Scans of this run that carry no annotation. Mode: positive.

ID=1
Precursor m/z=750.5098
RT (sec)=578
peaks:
99.0814/64
108.0842/79
117.0894/68
447.2949/68
730.8349/63
746.5054/193
746.8319/91
748.5215/64
748.8572/66
750.5101/999

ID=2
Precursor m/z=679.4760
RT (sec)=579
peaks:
115.0744/464
117.0894/586
175.1329/520
247.8320/440
409.2667/387
447.2970/458
676.7860/993
677.1226/975
677.4534/999
677.7991/422

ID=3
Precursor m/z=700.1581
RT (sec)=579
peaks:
108.0861/496
117.0908/830
175.1332/840
215.1502/540
233.1792/556
696.8111/465
697.1410/999
697.4920/852
697.9932/509
700.1654/690

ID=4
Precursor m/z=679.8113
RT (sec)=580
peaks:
99.0811/403
108.0860/450
117.0906/560
186.1234/368
408.2621/463
466.3028/379
467.8083/420
525.3543/390
677.1237/875
677.4496/999

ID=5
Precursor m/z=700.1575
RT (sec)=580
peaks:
101.0967/361
108.0870/898
117.0909/547
137.1087/569
505.3358/468
621.4218/416
696.8062/999
697.1340/788
697.4885/547
700.1528/662

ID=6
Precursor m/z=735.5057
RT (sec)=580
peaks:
117.0902/100
175.1366/105
186.1214/116
716.4900/103
731.1561/96
731.4912/756
731.8331/609
732.1600/486
732.5095/244
735.4972/999

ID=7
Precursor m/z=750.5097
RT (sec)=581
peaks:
117.0917/39
175.1337/37
701.4794/39
701.8184/43
746.1718/30
746.5040/32
746.8444/65
748.5209/61
748.8572/48
750.5098/999

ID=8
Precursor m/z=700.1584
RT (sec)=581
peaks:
108.0844/702
166.1261/616
563.3797/620
665.4500/616
696.8091/716
696.9746/630
697.1350/671
697.4869/999
697.9863/661
700.1677/634

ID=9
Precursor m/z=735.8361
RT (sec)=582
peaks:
101.0969/34
108.0885/30
115.0749/36
117.0915/53
175.1348/61
215.1488/31
716.4794/36
731.8290/66
732.1749/63
735.8323/999

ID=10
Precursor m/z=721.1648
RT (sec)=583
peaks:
117.0893/563
667.4561/518
667.7876/679
701.4766/311
702.1270/259
717.1572/999
717.4915/892
717.8245/286
718.5204/256
719.4778/426

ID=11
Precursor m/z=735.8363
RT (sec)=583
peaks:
99.0808/35
117.0911/63
175.1318/55
233.1720/34
705.4683/33
731.8329/58
732.1652/49
733.8486/40
734.1788/64
735.8350/999

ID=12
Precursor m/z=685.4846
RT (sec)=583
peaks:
108.0850/436
115.0742/508
117.0914/610
175.1326/505
447.2909/514
505.3407/604
621.4155/418
682.1252/726
682.4651/999
683.1369/497

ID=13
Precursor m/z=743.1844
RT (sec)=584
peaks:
117.0906/256
389.2576/266
686.1228/245
686.4612/243
686.8025/999
687.1371/787
687.4694/531
687.8078/214
740.1601/344
740.4963/491

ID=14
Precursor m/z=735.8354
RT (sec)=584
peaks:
108.0851/38
117.0901/55
175.1329/42
215.1477/30
716.4941/34
732.1674/50
732.5108/24
733.7393/25
734.1808/40
735.8348/999

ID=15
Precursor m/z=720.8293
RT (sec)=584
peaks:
175.1329/134
233.1722/78
667.4701/106
701.4826/93
701.8156/164
716.8203/358
717.1592/581
717.4899/329
717.8270/180
720.8209/999

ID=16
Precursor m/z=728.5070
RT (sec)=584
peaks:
81.0318/587
115.0743/342
117.0901/527
175.1376/409
233.1756/323
702.1461/416
725.4781/661
725.8241/999
726.1492/776
726.5020/386

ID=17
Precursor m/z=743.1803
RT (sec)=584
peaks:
81.0305/217
175.1317/239
447.2937/252
686.8040/999
687.1360/749
687.4708/924
701.8098/191
740.1660/224
740.4985/458
740.8311/376

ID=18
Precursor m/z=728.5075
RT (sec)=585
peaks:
81.0314/420
117.0889/676
175.1315/378
389.2449/466
686.8023/583
725.4943/890
725.8164/999
726.1609/802
726.4816/424
726.8221/386

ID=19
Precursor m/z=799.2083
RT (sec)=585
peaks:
175.1337/66
388.2374/66
750.5073/124
779.5201/65
794.8710/193
795.2015/107
795.5489/99
795.8781/75
797.5469/130
799.2095/999

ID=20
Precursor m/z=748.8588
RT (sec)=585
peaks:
117.0923/355
166.1278/229
175.1313/350
301.2029/218
744.8254/276
745.1583/999
745.5017/980
745.8285/541
746.1644/384
746.5024/258

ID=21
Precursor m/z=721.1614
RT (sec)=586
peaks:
117.0904/112
175.1327/66
679.4542/66
701.8176/116
702.1440/68
717.1572/79
717.4939/148
718.4870/69
719.5048/135
721.1599/999

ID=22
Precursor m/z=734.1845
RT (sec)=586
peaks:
117.0906/409
505.3377/202
665.4609/198
679.4555/188
730.4850/552
730.8256/786
731.1642/999
731.5056/381
731.8351/318
734.1836/504

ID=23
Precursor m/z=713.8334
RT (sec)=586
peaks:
115.0744/276
117.0921/216
247.1517/189
273.1776/185
447.2936/185
547.3594/198
710.8168/594
711.1376/999
711.4773/667
711.8218/416

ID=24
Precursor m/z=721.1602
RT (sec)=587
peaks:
117.0894/54
157.1256/55
166.1274/37
175.1357/48
233.1729/40
701.4717/60
717.1465/55
717.5013/41
719.5144/40
721.1579/999

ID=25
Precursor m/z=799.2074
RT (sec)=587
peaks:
686.8051/117
687.1387/189
735.5085/86
794.8726/84
795.2084/198
795.5444/133
796.5756/82
797.2332/117
797.5563/158
799.2061/999

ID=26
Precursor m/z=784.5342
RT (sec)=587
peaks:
175.1342/66
765.2020/65
780.2104/92
780.5287/249
780.8643/171
781.2007/83
781.5191/74
782.5274/85
782.8780/112
784.5319/999

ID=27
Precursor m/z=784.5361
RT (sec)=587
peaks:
686.8088/48
730.8365/53
765.1838/63
780.2056/78
780.5318/310
780.8644/155
782.1826/56
782.5377/80
782.8793/146
784.5284/999

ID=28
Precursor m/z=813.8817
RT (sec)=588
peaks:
157.1195/58
765.1739/63
809.5173/86
810.2028/81
811.3151/140
811.5513/119
811.9014/102
812.1962/119
812.2285/105
813.8832/999

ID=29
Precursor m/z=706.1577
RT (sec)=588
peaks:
175.1337/118
686.7964/188
687.1363/90
687.4709/140
701.8228/76
702.1462/491
702.4802/999
702.8158/399
703.1509/272
703.4800/100

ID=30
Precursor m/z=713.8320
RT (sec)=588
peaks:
99.0814/420
117.0903/812
175.1336/436
247.8286/515
447.2930/394
687.8033/418
710.8066/935
711.1411/929
711.4767/999
711.8004/453

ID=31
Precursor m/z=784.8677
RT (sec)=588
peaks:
117.0959/84
735.8380/96
765.1935/100
780.5189/107
780.8569/134
782.5444/178
782.8817/104
783.0314/73
783.2141/100
784.8713/999

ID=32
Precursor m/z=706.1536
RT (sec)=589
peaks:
81.0329/71
117.0936/100
447.2992/89
686.8016/112
687.1367/216
702.1444/421
702.4804/999
702.8151/458
703.1462/69
706.1476/586

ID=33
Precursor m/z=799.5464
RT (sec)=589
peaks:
117.0882/79
447.2941/81
687.1337/98
701.4703/93
744.8362/75
745.8303/108
796.2111/85
797.2240/80
797.5515/184
799.5431/999

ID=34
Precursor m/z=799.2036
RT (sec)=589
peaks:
687.1400/50
744.8281/48
750.1710/50
784.1941/38
794.8729/39
795.1981/50
795.5579/40
797.2272/83
797.5423/125
799.2083/999

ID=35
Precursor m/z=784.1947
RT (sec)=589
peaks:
99.0821/56
447.2902/53
620.3965/45
687.1381/48
779.8580/59
780.1938/340
780.5214/223
780.8642/137
782.5406/47
784.1981/999

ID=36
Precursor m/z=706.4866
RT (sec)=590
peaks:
166.1290/184
175.1313/134
686.8024/258
687.1339/221
687.4770/135
702.4763/202
702.8156/278
703.1581/143
703.4694/117
706.4836/999

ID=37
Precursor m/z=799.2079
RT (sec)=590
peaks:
487.3193/55
686.7932/50
706.8094/34
750.5095/44
795.2243/30
795.5463/43
796.5314/39
797.2217/94
797.5574/85
799.2087/999

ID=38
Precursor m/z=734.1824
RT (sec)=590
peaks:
101.0997/323
215.1434/296
244.1678/320
505.3304/285
730.4873/999
730.8231/943
731.1641/400
731.4993/510
731.8275/323
734.1831/638

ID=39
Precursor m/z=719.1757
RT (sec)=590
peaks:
117.0904/319
137.1059/377
233.1770/398
273.1848/370
679.4542/346
716.1486/856
716.4816/999
716.8274/377
717.1530/553
719.1703/370

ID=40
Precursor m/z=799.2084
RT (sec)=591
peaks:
101.0946/43
117.0907/46
340.8858/32
346.2279/28
720.8275/29
740.4822/28
750.1727/36
797.2181/55
797.5529/82
799.2055/999

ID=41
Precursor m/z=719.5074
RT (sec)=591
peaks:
99.0801/349
108.0845/375
117.0886/405
137.1040/420
175.1305/654
467.3110/353
716.1575/999
716.4849/988
716.8231/776
719.5010/587

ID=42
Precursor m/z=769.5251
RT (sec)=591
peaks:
721.4788/73
750.1700/62
750.5107/99
750.8474/92
765.5195/552
765.8562/277
766.1812/83
766.7554/56
767.8684/74
769.5203/999

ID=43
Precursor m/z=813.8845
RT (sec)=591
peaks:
686.7979/58
759.5009/49
809.8732/50
811.0604/72
811.3136/61
811.5495/77
811.8139/54
812.2393/176
812.3119/64
813.8857/999

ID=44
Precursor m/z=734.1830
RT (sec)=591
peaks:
157.1212/323
215.1400/246
447.2872/321
730.4858/742
730.8218/999
731.1581/842
731.4865/392
731.8332/257
732.4824/252
734.1784/461

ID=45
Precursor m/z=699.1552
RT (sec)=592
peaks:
108.0869/331
186.1223/315
247.8300/287
408.2581/280
437.2809/220
696.1310/737
696.4672/999
696.8016/686
697.1303/249
697.4603/313

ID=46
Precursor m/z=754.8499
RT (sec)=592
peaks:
467.3071/68
701.4791/87
701.8082/126
735.8370/107
750.5126/180
750.8461/999
751.1830/712
751.5092/348
751.8461/205
754.8441/630

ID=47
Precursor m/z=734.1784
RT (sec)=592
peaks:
115.0724/288
363.9070/239
438.2875/371
679.4673/251
730.1579/346
730.4935/922
730.8209/999
731.1531/723
731.5025/322
734.1731/432

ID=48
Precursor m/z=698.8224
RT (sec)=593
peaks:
117.0903/379
247.1572/261
247.8307/302
267.1739/249
438.2890/336
496.3323/298
696.1360/670
696.4661/999
696.7996/760
697.1335/367

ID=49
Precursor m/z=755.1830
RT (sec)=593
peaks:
117.0919/132
702.1469/110
735.8243/122
736.1718/176
751.1783/463
751.5051/526
751.8458/293
752.1827/129
753.5181/122
755.1821/999

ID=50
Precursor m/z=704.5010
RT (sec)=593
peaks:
117.0919/110
438.2817/96
505.3349/98
679.4562/110
701.4769/939
701.8115/999
702.1416/861
702.4814/298
702.8234/92
704.4926/93

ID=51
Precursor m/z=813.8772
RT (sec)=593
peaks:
754.8268/64
755.5206/83
811.0477/63
811.2913/67
811.3273/69
811.5605/119
811.8002/107
811.9057/55
812.2359/55
813.8815/999

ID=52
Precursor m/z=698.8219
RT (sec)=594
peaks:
117.0914/205
175.1348/288
247.8281/281
267.1740/301
447.2901/222
467.3074/227
696.1312/578
696.4655/999
696.8058/639
697.1290/275

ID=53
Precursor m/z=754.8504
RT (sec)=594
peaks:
701.8128/95
735.5067/118
735.8398/116
736.4968/109
750.5131/115
750.8509/612
751.1786/647
751.5170/296
753.1858/93
754.8447/999

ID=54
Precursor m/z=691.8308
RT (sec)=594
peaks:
101.0965/524
137.1034/265
166.1275/268
190.9016/288
301.1987/304
687.8083/866
688.1374/999
688.4766/659
688.8059/508
689.4595/456

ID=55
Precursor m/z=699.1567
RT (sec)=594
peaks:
99.0810/364
117.0890/501
215.1450/315
267.1759/498
408.2587/371
409.2654/393
437.2787/331
696.1324/999
696.4620/851
696.8018/703

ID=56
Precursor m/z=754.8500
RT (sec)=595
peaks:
117.0890/80
175.1309/82
735.5046/78
736.1649/84
750.5062/120
750.8454/529
751.1755/265
751.5124/255
752.4900/85
754.8476/999

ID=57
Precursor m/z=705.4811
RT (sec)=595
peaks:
117.0899/135
175.1318/160
215.1505/106
389.2505/103
447.2880/111
686.8049/107
701.8145/232
702.1494/403
702.4730/104
705.4749/999

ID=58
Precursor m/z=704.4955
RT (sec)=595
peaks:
108.0864/189
117.0935/219
563.3763/204
621.4161/179
701.4776/776
701.8106/999
702.1497/592
702.4750/430
702.8171/170
704.4972/175

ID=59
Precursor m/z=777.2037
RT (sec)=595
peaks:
438.2848/165
720.8254/999
721.1609/883
721.4970/972
721.8234/435
722.1628/155
774.1699/309
774.5189/252
774.8491/236
775.5131/169

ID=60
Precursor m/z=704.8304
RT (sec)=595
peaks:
101.0984/150
186.1241/149
233.1761/215
305.8720/178
663.4462/151
701.4731/755
701.8105/999
702.1451/759
702.4813/310
704.8344/229

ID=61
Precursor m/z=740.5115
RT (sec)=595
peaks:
686.7933/319
687.1424/686
720.8221/171
721.4970/274
736.1326/142
736.4990/464
736.8386/855
737.1703/423
737.5172/257
740.5049/999

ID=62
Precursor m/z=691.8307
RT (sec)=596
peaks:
87.0465/237
108.0860/349
175.1326/399
215.1513/375
447.2921/270
687.8018/267
688.1392/999
688.7986/351
689.2077/267
689.6989/308

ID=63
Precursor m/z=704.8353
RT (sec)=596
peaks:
117.0887/320
137.1079/291
175.1353/314
305.8716/288
325.2264/304
701.4775/825
701.8141/999
702.1422/799
702.4801/444
704.8383/456

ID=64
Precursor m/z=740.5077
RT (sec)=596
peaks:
687.1365/418
720.8170/173
721.1545/275
721.8265/261
736.1646/171
736.4991/810
736.8403/778
737.1753/479
737.4979/364
740.5068/999

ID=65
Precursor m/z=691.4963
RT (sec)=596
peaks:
137.1055/212
157.1232/127
175.1308/141
687.1311/181
687.4710/231
687.8038/999
688.1321/298
689.1996/129
689.4637/253
689.9661/104

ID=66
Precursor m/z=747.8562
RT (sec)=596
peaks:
87.0422/389
99.0816/370
117.0911/453
433.2792/338
489.3121/347
721.4905/541
744.8309/999
745.1705/740
745.5093/962
745.8394/504

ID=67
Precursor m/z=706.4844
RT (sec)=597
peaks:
117.0907/18
175.1299/16
247.8313/16
267.1779/16
505.3375/17
679.4645/15
687.1418/16
704.5005/26
704.8253/22
706.4824/999

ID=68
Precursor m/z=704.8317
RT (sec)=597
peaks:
117.0919/301
409.2661/241
563.3709/297
621.4205/294
679.4569/256
701.4761/999
701.8136/872
702.1495/542
702.4837/241
704.8404/341

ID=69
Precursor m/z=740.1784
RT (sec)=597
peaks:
687.1395/195
720.8347/135
721.1597/170
721.4962/237
735.8452/143
736.1719/687
736.5021/849
736.8358/413
737.8492/150
740.1703/999

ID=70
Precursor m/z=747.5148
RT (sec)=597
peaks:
101.0984/506
117.0906/534
380.2408/336
706.1533/419
720.8268/732
721.4881/640
737.5005/497
744.8359/566
745.1724/999
745.5051/912

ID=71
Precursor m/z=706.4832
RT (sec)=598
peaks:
117.0912/22
175.1313/23
233.1754/21
247.8270/15
363.9144/14
447.2943/17
563.3726/14
704.4971/29
704.8350/22
706.4837/999

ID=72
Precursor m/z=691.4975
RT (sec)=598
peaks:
99.0799/142
108.0858/349
117.0925/224
137.1039/164
273.1819/152
687.8062/999
688.1406/322
688.4774/193
688.9622/162
689.2219/185

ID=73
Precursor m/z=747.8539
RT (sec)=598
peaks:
157.1211/378
402.2474/312
409.2581/213
518.3416/261
706.4836/316
721.4946/793
744.8322/371
745.1573/999
745.5013/955
745.8354/533

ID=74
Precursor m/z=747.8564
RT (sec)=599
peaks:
99.0798/813
175.1313/508
438.2950/463
466.3045/497
721.4904/587
721.8270/858
744.8304/999
745.1592/965
745.5024/768
745.8390/807

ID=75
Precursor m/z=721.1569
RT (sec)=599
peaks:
117.0904/22
157.1223/18
389.2495/23
607.4044/17
663.4638/19
679.4667/17
685.4363/27
719.1690/21
719.5100/28
721.1589/999

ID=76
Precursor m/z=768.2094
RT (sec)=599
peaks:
81.0317/251
99.0819/258
286.8613/320
706.4936/303
764.1819/372
764.5194/675
764.8500/999
765.1878/606
765.5333/536
768.2054/230

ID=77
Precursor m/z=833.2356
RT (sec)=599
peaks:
173.0779/279
720.8265/76
755.8578/69
779.1469/69
828.8970/82
829.2200/76
829.5507/101
831.2350/93
831.5851/157
833.2338/999

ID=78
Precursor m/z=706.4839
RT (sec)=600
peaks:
117.0919/23
247.8281/14
305.8671/15
438.2862/16
496.3259/14
621.4182/18
680.4607/13
704.5075/28
704.8345/22
706.4827/999

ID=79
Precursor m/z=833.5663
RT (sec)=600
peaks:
173.0777/709
326.1158/99
755.5254/103
784.1942/131
829.5443/197
829.5936/149
831.2338/119
831.5963/99
831.9052/117
833.5588/999

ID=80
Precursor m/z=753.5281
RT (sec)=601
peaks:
108.0851/285
175.1349/247
706.4794/384
749.8393/653
750.1747/999
750.5096/505
750.8367/664
751.1890/370
751.5066/258
753.5265/555

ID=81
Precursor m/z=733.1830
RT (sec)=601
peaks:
117.0893/295
186.1273/281
447.2937/295
706.4891/338
706.8153/341
707.4927/316
730.1577/352
730.4883/999
730.8241/896
731.1498/252

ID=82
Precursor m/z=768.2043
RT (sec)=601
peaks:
101.0710/596
438.2967/300
753.4819/305
764.1819/650
764.5153/636
764.8506/999
765.1860/941
765.4960/354
766.1870/300
768.2124/533

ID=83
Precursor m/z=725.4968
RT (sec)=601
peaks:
495.2642/57
663.4521/109
685.4357/999
686.4406/375
687.4443/90
706.4804/64
721.4911/281
721.8285/525
722.1602/174
725.4974/94

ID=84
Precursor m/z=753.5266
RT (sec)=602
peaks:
99.0805/291
706.1481/314
706.4774/338
749.8343/823
750.1685/887
750.5081/999
750.8453/558
751.1713/297
751.5280/309
753.5344/347

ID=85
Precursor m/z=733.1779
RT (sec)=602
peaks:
496.3301/375
518.3438/284
621.4189/261
706.4863/323
706.8167/278
730.1631/718
730.5026/999
730.8253/640
731.1576/659
731.4885/516

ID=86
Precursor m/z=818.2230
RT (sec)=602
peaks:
685.4349/71
686.4492/96
706.4756/133
764.8380/88
813.8832/102
814.2167/177
814.5514/94
814.5724/104
815.5547/157
818.2210/999

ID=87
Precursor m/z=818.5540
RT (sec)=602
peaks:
87.0471/99
685.4447/234
686.4150/102
754.8524/130
769.5191/201
814.5446/84
814.8915/88
816.5663/91
816.9013/333
818.5594/999

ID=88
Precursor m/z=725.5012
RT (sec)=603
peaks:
495.2691/108
663.4561/81
664.4570/75
685.4371/999
686.4384/349
687.4392/92
721.4935/168
721.8242/197
722.1628/143
725.4944/195

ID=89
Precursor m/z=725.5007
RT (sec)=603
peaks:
663.4538/164
685.4359/999
686.4390/413
687.4426/103
706.1411/109
706.4775/79
721.4940/197
721.8277/308
722.1621/125
725.4960/240

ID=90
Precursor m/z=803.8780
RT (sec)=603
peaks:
686.4429/80
724.8210/70
754.8533/126
784.1963/82
799.5385/160
799.8795/220
800.2079/128
801.8884/108
802.2302/141
803.8763/999

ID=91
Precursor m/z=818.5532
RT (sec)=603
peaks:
389.2468/51
706.1445/56
706.4778/99
764.8507/69
814.2114/70
814.5855/58
815.2309/50
816.5460/90
816.9016/88
818.5552/999

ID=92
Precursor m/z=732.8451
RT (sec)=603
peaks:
175.1325/274
215.1453/357
244.1659/278
305.8688/444
706.4822/999
706.8207/859
730.1641/408
730.5043/465
730.8249/764
731.1577/299

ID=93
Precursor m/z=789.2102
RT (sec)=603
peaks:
125.0829/214
663.4568/107
664.4572/110
706.4900/119
740.5042/104
784.8702/192
785.2030/441
785.5240/180
787.5532/269
789.2054/999

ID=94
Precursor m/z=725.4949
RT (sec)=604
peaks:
663.4532/128
664.4483/87
685.4374/999
686.4381/433
687.4440/82
721.4929/220
721.8267/310
722.1594/166
722.4919/81
725.4937/361

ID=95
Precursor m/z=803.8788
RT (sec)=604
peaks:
157.1266/48
271.1615/42
754.8348/40
784.8603/79
799.8705/99
800.2160/64
801.0719/40
801.8876/76
802.2225/136
803.8772/999

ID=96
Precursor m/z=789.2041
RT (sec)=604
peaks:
124.0845/235
125.0809/138
707.1420/111
784.8725/279
785.1974/429
785.5307/186
786.8547/92
787.0652/102
787.2170/145
789.2007/999

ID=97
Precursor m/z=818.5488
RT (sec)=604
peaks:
244.1628/52
516.3645/41
686.4251/40
706.4807/60
722.2015/35
765.5137/33
814.5350/59
816.5665/54
816.9020/91
818.5522/999

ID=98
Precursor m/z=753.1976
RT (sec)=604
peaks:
447.2957/189
569.3773/149
706.1580/268
737.4960/179
749.5013/453
749.8382/999
750.1754/750
750.5130/551
750.8317/276
753.1928/595

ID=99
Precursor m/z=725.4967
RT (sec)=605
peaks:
663.4515/110
664.4612/82
685.4338/999
686.4392/448
687.4386/97
706.4821/95
721.4929/149
721.8255/194
722.1606/198
725.4970/390

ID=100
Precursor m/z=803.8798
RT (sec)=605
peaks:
706.4908/54
755.1704/62
799.5435/76
799.8654/70
800.2098/54
800.6833/48
801.5572/69
801.8995/86
802.2291/85
803.8794/999

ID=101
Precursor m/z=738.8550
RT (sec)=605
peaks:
117.0894/377
621.4160/272
679.4521/266
735.4949/999
735.8339/658
736.1639/574
736.4973/320
736.8276/242
737.1669/260
738.8501/502

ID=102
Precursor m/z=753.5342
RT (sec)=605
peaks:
247.8336/355
375.2332/394
389.2484/423
706.4844/360
749.8436/754
749.9703/351
750.1649/840
750.5127/999
750.8428/428
753.5282/812

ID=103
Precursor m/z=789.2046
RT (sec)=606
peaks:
124.0858/102
125.0831/84
769.5207/54
769.8524/89
784.8677/190
785.2015/156
785.5409/97
786.5237/62
787.5546/135
789.2008/999

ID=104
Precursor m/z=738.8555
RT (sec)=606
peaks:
99.0829/423
117.0880/476
305.8700/384
563.3743/341
685.4235/341
721.1721/408
735.5031/999
735.8318/821
736.1661/984
736.4914/768

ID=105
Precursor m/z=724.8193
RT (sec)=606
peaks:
663.4446/74
685.4363/999
686.4361/296
706.1507/92
720.8274/180
721.1559/655
721.4917/607
721.8287/197
722.2346/71
724.8266/420

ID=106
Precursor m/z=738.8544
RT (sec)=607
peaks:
81.0320/242
117.0889/504
680.4683/273
735.4917/999
735.8354/808
736.1647/571
736.4944/689
736.8335/239
736.9827/250
737.2379/256

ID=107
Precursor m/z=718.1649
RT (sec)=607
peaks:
247.8280/164
273.1869/123
408.2617/162
438.2907/206
466.3010/138
663.4459/131
714.8192/120
715.4793/710
715.8130/999
716.1469/360

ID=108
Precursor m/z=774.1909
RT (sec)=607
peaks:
445.2761/62
720.8232/81
721.4907/72
769.8544/186
770.1924/999
770.5239/932
770.8675/287
771.1902/115
771.8706/70
774.1902/396

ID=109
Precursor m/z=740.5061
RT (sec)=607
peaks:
99.0814/13
157.1214/14
244.1645/12
438.7919/12
621.4193/11
679.4449/11
737.4924/15
738.5098/27
738.8541/41
740.5071/999

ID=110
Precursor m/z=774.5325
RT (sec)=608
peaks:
108.0879/113
720.8223/147
754.8416/155
755.1859/147
755.8453/145
770.1974/204
770.5255/787
770.8625/248
771.2031/289
774.5287/999

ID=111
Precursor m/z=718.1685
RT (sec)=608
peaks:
108.0876/213
305.8653/255
313.1948/225
431.2692/207
714.8303/294
715.1390/255
715.4738/717
715.8087/999
716.1490/552
716.4826/291

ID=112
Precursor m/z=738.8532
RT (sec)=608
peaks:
233.1730/351
431.2765/275
735.1511/271
735.4976/999
735.8127/341
735.8524/258
736.7232/291
736.8351/301
737.1700/228
738.8530/556

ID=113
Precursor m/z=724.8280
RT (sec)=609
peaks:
685.4365/350
686.4370/148
706.4793/137
721.1580/744
721.4998/535
721.8315/229
721.9750/93
722.1710/143
722.4992/105
724.8240/999

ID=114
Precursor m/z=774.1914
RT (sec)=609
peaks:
754.8431/169
755.1675/100
755.5184/91
769.8749/122
770.1966/729
770.2588/88
770.5259/810
770.8640/415
772.5479/103
774.1957/999

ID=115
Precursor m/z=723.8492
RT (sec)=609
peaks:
175.1356/140
685.4359/298
686.4636/131
706.1559/118
706.4852/171
720.8251/827
721.1577/999
721.4913/538
721.8236/304
722.1636/204

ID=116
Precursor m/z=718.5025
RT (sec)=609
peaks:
117.0899/537
186.1243/383
244.1678/438
247.8298/386
306.2056/510
467.3065/875
715.4800/739
715.8179/879
716.1498/999
716.4733/691

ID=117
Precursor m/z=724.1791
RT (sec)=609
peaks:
115.0773/118
467.3029/124
621.4270/113
685.4344/438
686.4476/128
720.8273/564
721.1580/999
721.4902/495
721.8267/314
722.1590/137

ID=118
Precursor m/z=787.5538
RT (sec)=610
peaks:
740.1683/103
740.5020/178
741.5135/123
783.5383/184
783.8595/502
784.1976/999
784.5327/757
784.8659/300
785.1850/118
787.5533/137
